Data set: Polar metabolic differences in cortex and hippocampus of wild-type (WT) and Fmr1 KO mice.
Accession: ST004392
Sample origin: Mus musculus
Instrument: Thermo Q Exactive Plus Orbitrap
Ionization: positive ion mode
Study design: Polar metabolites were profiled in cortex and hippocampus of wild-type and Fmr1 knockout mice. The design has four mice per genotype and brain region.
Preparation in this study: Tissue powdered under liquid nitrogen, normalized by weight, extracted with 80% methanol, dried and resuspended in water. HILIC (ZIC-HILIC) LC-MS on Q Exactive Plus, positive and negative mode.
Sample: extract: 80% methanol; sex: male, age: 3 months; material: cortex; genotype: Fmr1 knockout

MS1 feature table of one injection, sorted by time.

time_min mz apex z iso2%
3.71 151.087 5.1e4 - -
3.71 202.217 3.9e4 - -
3.73 234.159 1.2e5 - -
3.73 116.062 7.5e4 - -
3.73 210.112 5.4e4 - -
3.75 121.040 2.4e5 - -
3.75 132.102 1.2e5 - -
3.75 273.045 8.7e4 - -
3.75 115.095 5.8e4 - -
3.75 171.117 4.9e4 - -
3.75 566.550 4.6e4 - -
3.75 167.154 4.5e4 - -
3.75 176.093 4.1e4 - -
3.75 180.067 3.9e4 - -
3.75 182.081 3.6e4 - -
3.78 183.186 4.9e5 - -
3.78 172.112 4.9e5 - -
3.78 530.529 4.2e5 - -
3.78 278.038 3.6e5 - -
3.78 142.086 3.4e5 - -
3.78 240.102 2.4e5 - -
3.78 137.107 1.9e5 - -
3.78 129.048 1.8e5 - -
3.78 198.128 1.8e5 - -
3.78 133.076 1.8e5 - -
3.78 112.095 1.7e5 - -
3.78 213.138 1.6e5 - -
3.78 85.076 1.4e5 - -
3.78 200.143 1.4e5 - -
3.78 122.060 1.1e5 - -
3.78 122.097 8.1e4 - -
3.78 130.123 7.6e4 - -
3.78 176.020 7.6e4 - -
3.78 223.096 6.0e4 - -
3.80 151.061 2.9e5 - -
3.80 180.088 1.0e5 - -
3.80 171.185 8.1e4 - -
3.80 146.027 5.7e4 - -
3.80 278.247 5.5e4 - -
3.80 174.112 4.9e4 - -
3.80 85.051 3.9e4 - -
3.80 190.126 3.8e4 - -
3.83 109.101 6.4e4 - -
3.85 268.068 1.1e5 - -
3.85 191.085 1.0e5 - -
3.85 383.217 7.6e4 - -
3.85 134.060 6.0e4 - -
3.87 189.123 3.9e5 - -
3.87 268.056 3.7e5 - -
3.87 312.129 1.6e5 - -
3.87 268.136 1.5e5 - -
3.87 269.121 1.2e5 - -
3.87 279.101 1.2e5 - -
3.87 284.961 1.0e5 - -
3.87 233.151 8.7e4 - -
3.87 159.157 8.4e4 - -
3.87 175.131 5.4e4 - -
3.87 160.901 5.1e4 - -
3.90 273.070 1.3e5 - -
3.90 142.123 6.9e4 - -
3.90 166.097 5.4e4 - -
3.92 197.128 9.0e4 - -
3.92 241.179 8.8e4 - -
3.92 133.101 7.9e4 - -
3.92 219.174 7.4e4 - -
3.92 167.082 6.6e4 - -
3.92 191.164 6.3e4 - -
3.92 179.120 4.9e4 - -
3.95 181.064 7.7e4 - -
3.95 73.028 6.1e4 - -
3.97 268.072 2.6e5 - -
3.97 230.248 9.6e4 - -
3.97 83.050 8.3e4 - -
3.99 268.144 2.3e5 - -
3.99 136.056 1.5e5 - -
3.99 274.165 1.2e5 - -
3.99 109.051 1.1e5 - -
3.99 171.100 1.0e5 - -
3.99 136.075 9.5e4 - -
3.99 178.035 8.8e4 - -
3.99 217.107 5.0e4 - -
4.02 268.132 3.9e5 - -
4.02 268.061 3.5e5 - -
4.02 357.213 1.5e5 - -
4.02 450.054 6.2e4 - -
4.02 158.118 5.4e4 - -
4.04 116.107 2.8e5 - -
4.04 136.068 1.9e5 - -
4.04 150.112 1.2e5 - -
4.04 234.185 6.5e4 - -
4.04 269.087 5.7e4 - -
4.07 222.116 1.0e5 - -
4.07 137.068 1.0e5 - -
4.09 268.136 3.3e5 - -
4.09 268.067 2.9e5 - -
4.09 240.142 1.3e5 - -
4.09 83.086 1.2e5 - -
4.09 346.081 1.1e5 - -
4.09 107.071 8.7e4 - -
4.09 148.097 8.6e4 - -
4.11 268.080 5.0e5 - -
4.11 290.086 3.0e5 - -
4.11 269.160 2.1e5 - -
4.11 239.149 1.4e5 - -
4.11 268.180 1.2e5 - -
4.11 71.013 6.1e4 - -
4.14 169.061 1.8e5 - -
4.14 269.211 1.3e5 - -
4.14 489.212 1.0e5 - -
4.14 494.203 8.8e4 - -
4.14 99.092 8.3e4 - -
4.14 121.029 7.4e4 - -
4.14 156.138 6.3e4 - -
4.16 293.104 2.6e5 - -
4.16 373.079 1.5e5 - -
4.16 280.162 1.3e5 - -
4.16 128.107 9.5e4 - -
4.16 180.129 7.9e4 - -
4.19 530.529 4.5e5 - -
4.19 178.119 1.8e5 - -
4.19 156.102 9.5e4 - -
4.19 72.045 8.6e4 - -
4.19 179.120 7.0e4 - -
4.19 136.112 6.8e4 - -
4.19 186.114 5.8e4 - -
4.21 271.598 4.1e5 - -
4.21 543.186 2.4e5 1 -
4.21 172.169 1.2e5 - -
4.21 73.028 9.4e4 - -
4.21 178.035 7.7e4 - -
4.23 495.200 3.5e5 1 -
4.23 119.049 1.1e5 - -
4.26 92.037 5.3e5 - -
4.26 268.149 4.1e5 - -
4.26 128.954 1.3e5 - -
4.26 450.174 7.1e4 - -
4.28 267.961 2.3e5 - -
4.28 268.249 1.6e5 - -
4.28 170.081 1.6e5 - -
4.28 172.097 1.6e5 - -
4.28 284.961 1.1e5 - -
4.28 258.108 1.0e5 - -
4.31 160.133 2.6e5 - -
4.31 268.140 2.1e5 - -
4.31 158.083 1.8e5 - -
4.31 400.244 6.2e4 - -
4.35 260.160 6.3e5 - -
4.35 219.134 5.2e5 - -
4.35 163.116 4.2e5 - -
4.35 136.067 2.8e5 - -
4.35 241.179 7.1e4 - -
4.38 112.051 4.5e5 - -
4.38 102.055 3.6e5 - -
4.38 286.958 9.3e4 - -
4.38 159.157 6.2e4 - -
4.40 228.232 3.6e5 - -
4.40 371.081 3.4e5 - -
4.40 257.113 1.7e5 - -
4.40 136.054 1.5e5 - -
4.40 142.123 8.3e4 - -
4.40 227.102 7.6e4 - -
4.40 187.107 6.3e4 - -
4.40 297.242 5.8e4 - -
4.43 116.107 5.1e5 - -
4.43 148.043 2.4e5 - -
4.43 128.107 8.6e4 - -
4.43 109.102 7.8e4 - -
4.43 86.006 5.8e4 - -
4.43 140.107 5.6e4 - -
4.43 234.185 5.1e4 - -
4.45 157.170 2.3e5 - -
4.45 230.139 1.7e5 - -
4.45 264.082 9.8e4 - -
4.45 113.060 9.7e4 - -
4.45 95.086 7.2e4 - -
4.45 324.216 5.9e4 - -
4.45 193.122 4.6e4 - -
4.47 139.050 6.4e5 - -
4.47 220.127 2.3e5 - -
4.47 146.081 1.1e5 - -
4.47 373.321 1.0e5 - -
4.47 124.076 9.9e4 - -
4.47 785.068 8.3e4 - -
4.47 83.086 7.9e4 - -
4.47 192.138 6.4e4 - -
4.47 223.107 4.6e4 - -
4.50 126.066 6.2e5 - -
4.50 134.027 4.6e5 - -
4.50 103.956 4.6e5 - -
4.50 183.186 4.0e5 - -
4.50 168.069 3.6e5 - -
4.50 97.076 3.1e5 - -
4.50 131.064 3.0e5 - -
4.50 115.087 2.9e5 - -
4.50 156.042 2.9e5 - -
4.50 198.128 2.5e5 - -
4.50 137.107 2.4e5 - -
4.50 105.954 2.4e5 - -
4.50 94.066 2.3e5 - -
4.50 200.143 2.2e5 - -
